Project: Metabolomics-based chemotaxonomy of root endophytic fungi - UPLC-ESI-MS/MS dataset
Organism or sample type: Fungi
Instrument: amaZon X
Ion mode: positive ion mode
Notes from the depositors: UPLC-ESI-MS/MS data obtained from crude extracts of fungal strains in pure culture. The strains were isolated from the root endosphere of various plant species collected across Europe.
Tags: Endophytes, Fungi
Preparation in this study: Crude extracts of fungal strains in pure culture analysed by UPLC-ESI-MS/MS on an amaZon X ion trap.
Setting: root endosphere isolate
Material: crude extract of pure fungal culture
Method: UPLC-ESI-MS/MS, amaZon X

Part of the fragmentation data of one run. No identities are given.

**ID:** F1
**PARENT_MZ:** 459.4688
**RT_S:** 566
质荷比,相对强度 (%)
175.183,5.7
190.046,6.7
233.159,42.2
243.159,7.6
259.145,9.1
261.181,100.0
305.100,5.8
331.244,8.9
389.233,34.4
390.228,7.9
399.243,98.0
400.205,14.6
404.209,7.1
422.257,38.7
423.218,16.1
425.276,7.1
426.276,6.6
439.249,10.2
440.265,46.2
441.317,40.8
442.272,27.5
443.224,21.8

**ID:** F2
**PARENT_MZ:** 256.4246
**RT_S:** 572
质荷比,相对强度 (%)
143.137,18.5
159.067,11.9
177.085,12.3
183.069,16.8
185.059,19.6
200.116,12.8
208.178,11.0
209.053,13.7
219.277,41.3
233.819,12.2
234.233,33.8
236.175,20.1
237.203,100.0
239.180,18.3
244.178,20.3
245.963,14.5
253.990,13.1

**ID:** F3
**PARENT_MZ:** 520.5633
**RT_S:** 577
质荷比,相对强度 (%)
184.062,96.5
185.140,5.1
186.031,2.1
289.241,1.1
296.991,1.0
338.053,1.2
363.085,1.5
430.241,1.4
461.306,1.4
485.461,1.1
502.305,100.0
503.295,20.9
504.276,4.1
515.741,1.7

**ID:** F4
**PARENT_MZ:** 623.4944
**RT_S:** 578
质荷比,相对强度 (%)
351.058,8.4
369.113,40.1
405.142,7.1
423.156,100.0
424.123,13.7
425.269,5.6
441.223,15.4
477.180,20.6
477.390,11.0
478.106,9.2
478.311,6.9
495.205,36.3
496.130,9.5
551.189,75.8
552.141,31.4
553.126,11.9
564.303,5.8
569.194,73.0
570.106,12.1
582.116,7.0
592.680,8.7
606.116,7.5

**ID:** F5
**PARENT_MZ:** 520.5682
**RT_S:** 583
质荷比,相对强度 (%)
184.080,34.8
185.079,2.6
315.135,1.1
365.140,4.5
382.368,1.2
443.253,1.3
460.191,1.2
502.309,100.0
503.289,27.9
504.304,4.1

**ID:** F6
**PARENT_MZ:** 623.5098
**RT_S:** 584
质荷比,相对强度 (%)
349.188,33.0
419.156,39.9
423.202,100.0
469.095,47.5
477.301,43.8
495.246,73.3
502.541,39.2
551.179,81.0
552.172,24.7
561.257,35.1
564.149,26.0
569.180,61.7
570.147,24.5
573.984,30.0
577.308,44.6
586.298,23.8
591.070,26.1
603.632,32.8
604.191,66.5
605.212,70.9
606.204,24.2
607.112,38.6

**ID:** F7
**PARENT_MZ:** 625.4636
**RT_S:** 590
质荷比,相对强度 (%)
192.927,5.7
229.116,2.0
263.018,5.7
264.088,1.6
299.159,12.7
300.192,1.4
313.049,2.7
348.160,3.4
349.122,100.0
350.091,16.9
351.132,8.0
419.169,48.3
420.207,8.7
421.184,4.6
468.110,3.1
469.125,47.9
470.092,6.0
471.167,5.3
512.250,1.9
584.022,1.6
590.524,1.8
606.231,1.9

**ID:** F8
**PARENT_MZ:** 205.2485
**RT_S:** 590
质荷比,相对强度 (%)
107.146,14.0
109.136,49.7
111.130,3.4
121.157,29.1
123.122,13.8
124.133,1.6
135.165,47.4
137.130,1.6
149.125,100.0
150.119,1.8
162.841,1.0
163.143,16.0
168.991,1.1
177.177,1.6

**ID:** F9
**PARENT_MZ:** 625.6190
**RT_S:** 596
质荷比,相对强度 (%)
263.048,8.7
299.149,9.9
343.125,4.2
349.138,73.7
350.097,7.6
351.152,5.4
393.169,34.4
394.159,4.7
419.175,100.0
420.204,24.2
421.113,10.2
468.089,5.1
469.145,35.4
470.092,8.1
480.384,5.2
498.328,9.6
589.376,4.5
592.169,5.1
606.176,7.9
607.207,4.5
607.404,4.1
608.269,7.5

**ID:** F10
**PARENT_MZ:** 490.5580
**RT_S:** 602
质荷比,相对强度 (%)
230.071,2.1
231.079,1.4
248.070,2.7
256.111,3.5
274.117,2.2
292.038,4.9
298.106,2.1
316.104,2.9
358.207,1.1
376.128,1.2
436.278,18.9
437.271,4.3
454.299,82.6
455.289,30.3
456.297,4.4
471.317,1.2
472.291,100.0
473.271,26.1
474.274,3.9

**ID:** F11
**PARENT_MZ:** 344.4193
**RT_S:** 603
质荷比,相对强度 (%)
102.129,37.8
120.124,100.0
121.159,8.8
174.135,8.3
193.897,9.1
200.147,8.2
226.096,10.1
235.134,9.5
237.178,8.4
240.229,23.9
244.954,13.0
261.147,9.5
284.265,10.4
287.048,11.8
289.070,32.6
298.103,9.0
300.366,90.9
301.311,17.4
315.098,8.2
325.273,10.9
326.234,13.2
327.125,11.7

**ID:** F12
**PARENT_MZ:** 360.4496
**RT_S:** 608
质荷比,相对强度 (%)
119.068,2.5
130.081,3.8
156.093,2.6
157.046,1.7
163.159,3.0
170.057,3.5
175.154,25.1
176.115,3.7
177.168,10.8
184.042,1.7
186.031,5.8
187.138,2.1
189.107,1.9
205.161,4.2
212.042,1.7
250.172,3.3
276.080,2.2
312.135,2.0
332.204,28.9
333.260,5.1
342.165,100.0
343.160,16.5
